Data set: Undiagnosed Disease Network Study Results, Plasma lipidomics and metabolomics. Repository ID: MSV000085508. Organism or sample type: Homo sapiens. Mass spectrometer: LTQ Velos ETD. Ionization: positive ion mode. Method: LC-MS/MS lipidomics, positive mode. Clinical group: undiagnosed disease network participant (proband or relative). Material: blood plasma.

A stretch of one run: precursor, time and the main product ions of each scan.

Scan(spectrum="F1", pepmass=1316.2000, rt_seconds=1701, ms2=[
    (1127.8473, 4.4),
    (1182.8467, 4.9),
    (1184.1987, 6.3),
    (1227.3116, 5.7),
    (1240.5569, 11.8),
    (1257.5792, 5.8),
    (1264.9438, 11.8),
    (1267.0784, 11.1),
    (1267.7892, 8.4),
    (1270.8553, 10.7),
    (1297.1548, 13.6),
    (1298.1449, 100.0),
    (1298.9827, 35.2),
    (1299.8506, 16.5)
])

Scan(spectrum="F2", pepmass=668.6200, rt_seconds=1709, ms2=[
    (369.3700, 55.9),
    (370.3521, 100.0),
    (371.3429, 69.6),
    (651.7100, 5.5)
])

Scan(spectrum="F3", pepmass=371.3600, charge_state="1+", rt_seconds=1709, ms2=[
    (135.0751, 45.5),
    (136.0705, 42.4),
    (147.1087, 33.3),
    (148.0838, 35.9),
    (149.0978, 33.4),
    (150.1479, 32.2),
    (161.1219, 48.1),
    (162.1295, 50.3),
    (163.0928, 27.3),
    (176.1744, 29.4),
    (189.1827, 26.4),
    (190.1567, 47.7),
    (191.1657, 28.4),
    (203.1633, 32.9),
    (204.1774, 37.3),
    (205.1693, 24.6),
    (216.1757, 45.7),
    (217.1613, 30.5),
    (220.1719, 28.9),
    (230.2130, 42.6),
    (233.2568, 30.0),
    (234.2281, 61.3),
    (235.2236, 37.8),
    (243.2692, 26.2),
    (244.2121, 100.0),
    (245.2089, 65.6),
    (248.2898, 25.8),
    (258.2647, 56.1),
    (259.2435, 63.2),
    (260.2665, 66.5),
    (261.2858, 42.8),
    (274.2869, 50.2),
    (275.3091, 35.2),
    (287.3514, 24.8),
    (288.3148, 53.7),
    (289.2860, 61.7)
])

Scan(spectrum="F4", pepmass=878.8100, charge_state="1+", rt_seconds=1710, ms2=[
    (551.5110, 4.9),
    (576.7691, 4.2),
    (577.5703, 82.7),
    (578.5256, 38.0),
    (579.5054, 100.0),
    (591.5030, 15.7),
    (603.5935, 6.1),
    (604.5892, 20.8),
    (605.5064, 89.6),
    (861.7671, 13.3)
])

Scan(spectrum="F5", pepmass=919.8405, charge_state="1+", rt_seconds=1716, ms2=[
    (314.2083, 6.4),
    (549.5626, 9.8),
    (574.4403, 8.1),
    (575.5469, 14.3),
    (576.5988, 13.0),
    (577.6099, 17.3),
    (578.6049, 17.4),
    (579.4935, 14.1),
    (581.4177, 12.6),
    (591.5496, 5.9),
    (604.5795, 38.4),
    (605.6028, 27.1),
    (606.5942, 21.3),
    (607.5245, 9.2),
    (610.3760, 7.4),
    (616.6974, 8.9),
    (617.5402, 18.0),
    (618.8959, 25.5),
    (619.6603, 42.1),
    (620.5948, 100.0),
    (621.5712, 21.9),
    (622.7670, 13.5),
    (634.6033, 15.9),
    (635.6371, 16.1),
    (636.7273, 18.2),
    (645.8235, 9.9),
    (646.5572, 20.2),
    (647.7869, 22.5),
    (648.6180, 6.4),
    (660.5347, 6.9),
    (674.5554, 11.0),
    (862.2378, 8.4),
    (892.1127, 7.7),
    (901.0854, 20.6),
    (901.8588, 27.6),
    (902.7434, 29.0)
])

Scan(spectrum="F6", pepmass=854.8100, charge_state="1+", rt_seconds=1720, ms2=[
    (551.4932, 20.5),
    (552.4664, 57.2),
    (553.4362, 58.9),
    (579.5009, 22.9),
    (580.4932, 90.6),
    (581.4642, 100.0)
])

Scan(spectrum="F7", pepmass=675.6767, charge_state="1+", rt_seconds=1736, ms2=[
    (305.1604, 91.6),
    (306.1445, 100.0),
    (307.1499, 43.1),
    (369.2947, 30.8),
    (370.3346, 5.7),
    (615.4042, 3.7),
    (657.4618, 13.7),
    (658.3843, 6.4)
])

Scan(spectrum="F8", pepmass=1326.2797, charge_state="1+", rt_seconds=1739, ms2=[
    (471.4846, 7.9),
    (527.6897, 62.3),
    (564.2959, 100.0),
    (674.8077, 69.8),
    (748.5043, 9.3),
    (875.4825, 14.8),
    (898.2496, 22.1),
    (1044.6854, 32.2),
    (1173.1991, 70.7),
    (1178.2335, 73.7),
    (1209.1583, 11.6),
    (1212.1848, 54.1),
    (1237.1035, 38.2),
    (1267.9749, 93.4),
    (1269.1565, 40.4),
    (1270.0521, 34.4),
    (1271.5254, 37.8),
    (1274.2886, 39.9),
    (1295.0176, 13.0),
    (1296.2053, 58.4),
    (1297.9243, 37.4),
    (1301.7433, 27.8),
    (1307.7245, 36.2),
    (1308.4757, 63.2),
    (1309.9615, 10.6),
    (1315.9601, 18.7)
])

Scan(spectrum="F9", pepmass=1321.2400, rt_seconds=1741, ms2=[
    (370.3572, 5.3),
    (392.2910, 8.6),
    (689.1604, 10.8),
    (723.8879, 19.4),
    (836.9468, 45.4),
    (912.8700, 15.0),
    (956.0530, 8.3),
    (1112.1305, 14.9),
    (1119.1630, 15.8),
    (1135.2745, 18.9),
    (1138.1947, 4.4),
    (1150.4987, 15.2),
    (1208.7947, 11.1),
    (1276.0833, 14.9),
    (1279.9781, 19.6),
    (1281.8391, 18.8),
    (1286.0581, 12.4),
    (1302.6813, 100.0),
    (1303.4550, 28.0),
    (1304.2484, 20.0)
])

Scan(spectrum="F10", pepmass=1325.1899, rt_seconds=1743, ms2=[
    (296.1611, 54.4),
    (445.3966, 61.0),
    (673.5480, 22.6),
    (716.4523, 24.0),
    (742.7017, 27.6),
    (743.5404, 12.0),
    (898.8260, 44.0),
    (921.8770, 23.3),
    (955.5312, 16.1),
    (1029.7252, 69.6),
    (1205.3401, 7.3),
    (1263.0094, 40.1),
    (1264.7367, 66.9),
    (1265.5681, 82.4),
    (1266.9777, 48.0),
    (1294.8638, 100.0),
    (1295.9092, 20.2),
    (1306.7714, 63.6),
    (1313.0687, 7.0),
    (1316.8915, 35.6)
])

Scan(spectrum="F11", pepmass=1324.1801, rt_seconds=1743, ms2=[
    (347.1972, 18.1),
    (432.4284, 15.0),
    (594.3109, 14.2),
    (609.3602, 44.7),
    (765.3260, 20.5),
    (901.8032, 13.9),
    (917.7039, 11.9),
    (1041.8751, 100.0),
    (1052.0742, 6.7),
    (1053.1848, 16.0),
    (1064.2328, 5.6),
    (1087.8131, 54.4),
    (1152.2490, 16.2),
    (1185.0850, 20.4),
    (1187.6222, 5.4),
    (1204.6097, 10.9),
    (1227.9618, 26.3),
    (1247.7885, 22.7),
    (1257.5354, 16.1),
    (1264.2153, 91.3),
    (1265.9220, 29.2),
    (1272.5659, 14.0),
    (1273.6140, 14.0),
    (1276.6339, 25.1),
    (1278.9709, 30.5),
    (1280.0864, 56.4),
    (1280.9253, 21.3),
    (1287.4021, 52.2),
    (1293.9845, 56.8),
    (1295.3689, 58.1),
    (1305.7124, 38.3),
    (1307.6837, 31.2),
    (1311.9764, 47.6)
])

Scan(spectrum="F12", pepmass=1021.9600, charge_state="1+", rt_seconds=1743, ms2=[
    (287.2629, 6.4),
    (355.3723, 6.3),
    (363.2459, 6.4),
    (368.3342, 6.3),
    (369.2877, 85.9),
    (370.2971, 100.0),
    (371.3210, 35.2),
    (638.8154, 6.9),
    (650.5984, 23.5),
    (651.5211, 36.4),
    (652.5433, 47.1),
    (653.5289, 40.3),
    (664.6390, 8.1),
    (665.6886, 15.0),
    (679.7043, 6.2),
    (689.7121, 6.6),
    (690.5242, 17.4),
    (691.5838, 22.1),
    (698.6992, 12.0),
    (699.6655, 15.5),
    (704.7285, 10.1),
    (705.7035, 6.9),
    (719.5645, 5.9),
    (724.7369, 9.0),
    (725.6459, 6.2),
    (732.6844, 15.0),
    (733.5914, 30.1),
    (737.9882, 9.9),
    (738.7654, 25.2),
    (739.7300, 57.0),
    (744.6290, 6.8),
    (745.7274, 17.1),
    (758.6050, 6.8),
    (759.6052, 9.9),
    (813.8157, 7.6),
    (1021.9631, 33.7)
])

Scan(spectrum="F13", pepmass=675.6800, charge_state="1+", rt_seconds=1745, ms2=[
    (305.1793, 71.3),
    (306.1883, 100.0),
    (307.1647, 30.9),
    (369.3227, 12.4),
    (370.3003, 6.5),
    (371.3365, 3.6),
    (657.4594, 4.8),
    (658.4449, 3.4)
])

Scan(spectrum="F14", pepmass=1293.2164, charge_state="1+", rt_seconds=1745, ms2=[
    (323.1300, 9.7),
    (341.1712, 6.7),
    (347.1177, 10.3),
    (594.2601, 8.4),
    (605.5895, 6.8),
    (666.8264, 12.5),
    (687.4852, 8.9),
    (705.4760, 9.8),
    (729.2985, 12.5),
    (907.7585, 9.1),
    (913.6033, 11.3),
    (995.1047, 13.5),
    (1039.9127, 56.3),
    (1041.8873, 100.0),
    (1042.5038, 7.5),
    (1047.8345, 9.8),
    (1059.7495, 37.7),
    (1062.8048, 17.8),
    (1081.8026, 26.2),
    (1083.8475, 10.6),
    (1106.9325, 7.8),
    (1109.8093, 27.3),
    (1149.2396, 6.8),
    (1167.7767, 19.2),
    (1171.2941, 23.4),
    (1171.9386, 14.8),
    (1235.1211, 12.1),
    (1237.1652, 22.6),
    (1238.6128, 44.6),
    (1240.8821, 18.4),
    (1251.3694, 13.9),
    (1261.6028, 7.2),
    (1262.2125, 9.8),
    (1275.0022, 32.9),
    (1275.6157, 6.7),
    (1284.1637, 18.2)
])

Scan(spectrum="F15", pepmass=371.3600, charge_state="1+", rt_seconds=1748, ms2=[
    (134.9762, 39.2),
    (135.9990, 38.9),
    (147.0414, 32.8),
    (148.0481, 33.5),
    (149.0398, 33.6),
    (161.0557, 32.4),
    (162.0522, 58.2),
    (163.0479, 26.4),
    (176.0705, 27.6),
    (189.0938, 27.9),
    (190.0971, 39.2),
    (203.0935, 23.1),
    (204.1172, 45.1),
    (205.1425, 35.1),
    (216.1055, 32.0),
    (217.1229, 28.5),
    (218.1969, 22.5),
    (220.1490, 21.4),
    (230.1776, 37.8),
    (233.1339, 20.9),
    (234.1471, 60.0),
    (235.1311, 27.9),
    (243.1585, 34.6),
    (244.1572, 100.0),
    (245.1712, 47.5),
    (248.1985, 27.0),
    (258.1444, 58.1),
    (259.1858, 49.1),
    (260.2057, 54.3),
    (261.1810, 32.5),
    (273.2308, 24.9),
    (274.1883, 46.9),
    (275.1852, 31.7),
    (287.1985, 21.6),
    (288.1978, 51.8),
    (289.1929, 46.2)
])

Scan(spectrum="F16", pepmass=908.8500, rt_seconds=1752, ms2=[
    (578.5003, 6.6),
    (579.5306, 7.9),
    (605.5787, 29.7),
    (606.5848, 96.8),
    (607.5557, 100.0),
    (608.5429, 45.0),
    (609.5392, 41.7),
    (634.5873, 8.4),
    (635.5947, 11.2),
    (891.8676, 8.0)
])

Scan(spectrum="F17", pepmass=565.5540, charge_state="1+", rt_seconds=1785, ms2=[
    (113.1215, 3.9),
    (123.0755, 3.8),
    (127.0240, 5.9),
    (141.0035, 6.4),
    (155.0881, 12.4),
    (169.0874, 6.5),
    (183.0651, 7.4),
    (193.1316, 5.2),
    (197.1292, 8.1),
    (225.1844, 3.8),
    (253.1609, 11.2),
    (263.2171, 5.8),
    (281.2050, 93.3),
    (282.2406, 27.0),
    (291.2006, 14.9),
    (297.2903, 9.8),
    (299.2164, 25.9),
    (309.2134, 100.0),
    (310.3300, 13.3),
    (325.3217, 4.2),
    (327.2387, 34.3),
    (337.1645, 6.1),
    (344.9403, 4.3),
    (429.0320, 19.0),
    (429.9988, 4.3),
    (477.1131, 8.8),
    (480.3872, 3.8),
    (491.2627, 5.9),
    (505.1106, 27.6),
    (506.0860, 9.4),
    (507.2072, 21.2),
    (508.0847, 4.3),
    (529.2464, 11.8),
    (530.1570, 6.0),
    (547.4114, 71.7),
    (548.3451, 46.8)
])

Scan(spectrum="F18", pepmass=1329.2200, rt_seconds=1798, ms2=[
    (533.1711, 3.0),
    (675.5195, 100.0),
    (676.5794, 74.4),
    (847.3625, 4.3),
    (939.5795, 6.7),
    (940.7815, 3.0),
    (942.6931, 3.4),
    (966.8606, 3.1),
    (991.6422, 4.6),
    (1023.7080, 3.9),
    (1062.8665, 3.2),
    (1082.8586, 5.0),
    (1096.7074, 3.8),
    (1100.9242, 8.3),
    (1120.0295, 3.0),
    (1125.0543, 12.4),
    (1156.8607, 3.2),
    (1174.8674, 3.9),
    (1193.0448, 4.4),
    (1202.7263, 3.1),
    (1211.3182, 6.5),
    (1225.3175, 3.4),
    (1230.9688, 5.2),
    (1240.8538, 4.9),
    (1268.9197, 3.7),
    (1270.7222, 4.9),
    (1280.9604, 4.3),
    (1282.3372, 9.2),
    (1283.1639, 3.8),
    (1297.6519, 7.6),
    (1299.1481, 7.0),
    (1311.0266, 12.8),
    (1311.8365, 12.3),
    (1314.7939, 5.0)
])

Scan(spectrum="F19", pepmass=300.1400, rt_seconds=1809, ms2=[
    (96.9571, 4.2),
    (155.1439, 14.0),
    (209.0957, 21.8),
    (212.0922, 25.0),
    (214.8795, 13.6),
    (240.0152, 6.4),
    (241.0659, 27.7),
    (245.0144, 9.2),
    (258.0015, 4.6),
    (258.9915, 3.2),
    (282.1244, 41.4),
    (283.3093, 100.0)
])

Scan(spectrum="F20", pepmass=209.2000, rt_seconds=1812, ms2=[
    (100.0454, 4.0),
    (139.0640, 11.1),
    (148.9316, 100.0),
    (152.9979, 4.0),
    (166.9968, 44.4),
    (182.1540, 11.2),
    (190.9408, 84.2)
])

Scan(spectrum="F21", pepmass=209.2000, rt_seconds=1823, ms2=[
    (139.1159, 10.8),
    (149.0054, 100.0),
    (166.9953, 44.8),
    (182.1862, 12.5),
    (191.0021, 74.1)
])

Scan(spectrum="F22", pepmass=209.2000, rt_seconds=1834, ms2=[
    (139.0296, 11.5),
    (148.9929, 100.0),
    (166.9549, 48.7),
    (182.1164, 8.7),
    (190.9893, 94.8)
])

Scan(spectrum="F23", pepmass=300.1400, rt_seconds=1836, ms2=[
    (97.1147, 24.9),
    (114.0968, 23.8),
    (139.0980, 59.9),
    (166.0873, 22.2),
    (194.0783, 6.9),
    (211.9949, 13.6),
    (225.0609, 26.8),
    (239.0858, 5.3),
    (240.0518, 46.1),
    (241.2507, 46.5),
    (242.0183, 8.8),
    (242.8393, 17.2),
    (257.9736, 45.8),
    (281.2004, 14.0),
    (282.2117, 100.0)
])

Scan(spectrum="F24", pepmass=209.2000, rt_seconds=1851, ms2=[
    (139.0880, 14.5),
    (148.9522, 96.0),
    (167.0058, 58.5),
    (191.0375, 100.0)
])

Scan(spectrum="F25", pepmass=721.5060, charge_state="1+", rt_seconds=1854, ms2=[
    (97.9233, 25.2),
    (107.9662, 33.6),
    (117.0155, 26.1),
    (141.9869, 23.4),
    (153.1877, 25.4),
    (156.1643, 23.1),
    (158.8642, 20.9),
    (184.0746, 61.9),
    (217.0664, 23.3),
    (328.0090, 26.7),
    (345.2821, 26.8),
    (357.1473, 67.4),
    (365.7749, 29.9),
    (371.1639, 100.0),
    (385.1786, 53.8),
    (457.5428, 28.8),
    (469.1980, 62.4),
    (484.9952, 34.3),
    (524.7944, 23.1),
    (576.4893, 28.2),
    (595.3354, 59.4),
    (661.4422, 31.5),
    (674.9688, 24.8),
    (679.5959, 27.6)
])

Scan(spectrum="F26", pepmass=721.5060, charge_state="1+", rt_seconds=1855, ms2=[
    (351.1136, 11.5),
    (387.0701, 11.7),
    (403.2223, 10.8),
    (442.3349, 14.0),
    (477.3418, 14.4),
    (479.2898, 17.0),
    (493.2411, 10.5),
    (511.2701, 21.3),
    (515.2073, 16.4),
    (517.1972, 16.3),
    (527.0756, 12.5),
    (533.3063, 11.8),
    (551.2471, 10.9),
    (585.1799, 34.1),
    (586.1504, 23.6),
    (591.3315, 19.6),
    (595.2020, 80.6),
    (597.5573, 18.0),
    (601.3896, 12.7),
    (607.1719, 23.3),
    (617.3809, 12.3),
    (636.0458, 57.8),
    (636.9910, 34.1),
    (647.5246, 24.1),
    (658.2892, 18.8),
    (660.7229, 19.5),
    (661.4551, 77.6),
    (663.3109, 27.5),
    (673.3723, 12.5),
    (678.5897, 16.8),
    (685.3933, 26.0),
    (686.5511, 16.9),
    (694.6744, 22.9),
    (702.8638, 42.2),
    (703.5243, 100.0),
    (704.4421, 67.7)
])

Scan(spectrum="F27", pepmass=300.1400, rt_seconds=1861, ms2=[
    (98.0485, 4.4),
    (179.0175, 36.2),
    (183.2153, 9.9),
    (204.1066, 27.7),
    (217.2517, 10.7),
    (225.2646, 15.9),
    (229.0959, 16.7),
    (240.2054, 5.1),
    (241.0903, 14.7),
    (242.0041, 12.9),
    (245.0929, 6.1),
    (254.0070, 24.1),
    (259.1175, 34.3),
    (264.0156, 20.5),
    (266.2407, 17.9),
    (272.1037, 19.6),
    (283.2965, 100.0)
])

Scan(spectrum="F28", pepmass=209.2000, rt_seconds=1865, ms2=[
    (139.0642, 10.8),
    (148.9493, 100.0),
    (166.9677, 55.7),
    (182.2268, 13.2),
    (190.9747, 98.0)
])

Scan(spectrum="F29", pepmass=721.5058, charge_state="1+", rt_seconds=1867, ms2=[
    (99.1374, 28.9),
    (104.0619, 25.0),
    (123.0419, 37.3),
    (158.0172, 27.1),
    (175.9527, 27.7),
    (236.7448, 26.4),
    (238.0249, 22.7),
    (244.2038, 25.7),
    (256.1383, 34.8),
    (357.1471, 52.1),
    (371.1609, 100.0),
    (434.2076, 25.2),
    (468.2651, 27.0),
    (469.2016, 65.0),
    (520.5449, 28.5),
    (555.6754, 36.4),
    (595.3434, 49.1),
    (660.6490, 28.7)
])

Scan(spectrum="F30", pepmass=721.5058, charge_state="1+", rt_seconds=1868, ms2=[
    (293.1312, 14.6),
    (351.1099, 12.6),
    (441.2802, 13.9),
    (442.2172, 13.1),
    (443.0012, 24.3),
    (469.0168, 14.5),
    (477.2661, 15.8),
    (479.3131, 18.2),
    (517.4365, 12.9),
    (533.2449, 28.1),
    (547.3555, 18.2),
    (585.1578, 56.2),
    (586.1038, 26.2),
    (591.4577, 22.5),
    (595.3144, 100.0),
    (597.4262, 33.1),
    (607.2502, 36.3),
    (633.3347, 15.6),
    (634.4902, 16.3),
    (635.5764, 14.1),
    (636.1772, 56.3),
    (637.1292, 18.3),
    (643.0856, 24.3),
    (660.8607, 35.3),
    (661.4642, 84.0),
    (662.6542, 27.0),
    (663.3522, 48.2),
    (664.1274, 17.0),
    (665.4835, 18.8),
    (685.2861, 30.2),
    (690.7271, 14.3),
    (693.6772, 16.2),
    (702.6178, 59.4),
    (703.5443, 88.6),
    (704.4284, 49.8),
    (712.7244, 19.5)
])
